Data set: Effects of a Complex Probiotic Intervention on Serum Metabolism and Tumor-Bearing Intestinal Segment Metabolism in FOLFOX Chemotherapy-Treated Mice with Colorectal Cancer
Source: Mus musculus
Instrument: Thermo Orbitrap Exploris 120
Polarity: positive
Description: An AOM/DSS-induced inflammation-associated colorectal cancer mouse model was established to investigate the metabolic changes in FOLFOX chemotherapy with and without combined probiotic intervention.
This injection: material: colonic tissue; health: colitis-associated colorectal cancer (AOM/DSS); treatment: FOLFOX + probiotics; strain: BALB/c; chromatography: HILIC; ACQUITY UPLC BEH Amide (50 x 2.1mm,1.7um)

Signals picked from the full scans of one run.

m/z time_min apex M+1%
92.070 3.79 1.2e5 -
355.154 3.79 1.1e5 -
151.123 3.79 9.7e4 -
90.111 3.79 9.2e4 -
140.057 3.79 9.1e4 -
280.028 3.79 9.1e4 -
327.957 3.79 8.3e4 -
219.174 3.79 8.1e4 -
201.087 3.80 2.0e5 -
303.141 3.80 1.2e5 -
203.139 3.80 1.1e5 -
233.070 3.80 9.0e4 -
221.642 3.80 7.9e4 -
303.177 3.80 7.9e4 -
369.213 3.80 7.3e4 -
196.144 3.80 7.1e4 -
87.092 3.80 7.0e4 -
276.144 3.81 5.1e5 -
346.172 3.81 2.5e5 -
288.130 3.81 2.0e5 -
447.725 3.81 1.7e5 -
163.050 3.81 1.6e5 -
165.066 3.81 1.4e5 -
320.037 3.81 9.7e4 -
328.161 3.81 9.1e4 -
120.011 3.81 7.8e4 -
81.045 3.81 6.7e4 -
97.051 3.81 6.6e4 -
378.990 3.82 7.5e5 -
380.989 3.82 4.6e5 -
398.975 3.82 4.4e5 -
314.171 3.82 2.1e5 -
245.124 3.82 1.8e5 -
249.108 3.82 1.4e5 -
133.097 3.82 9.3e4 -
369.025 3.82 9.1e4 -
255.181 3.82 9.0e4 -
602.308 3.82 8.5e4 -
157.083 3.83 9.7e5 -
384.115 3.83 3.9e5 -
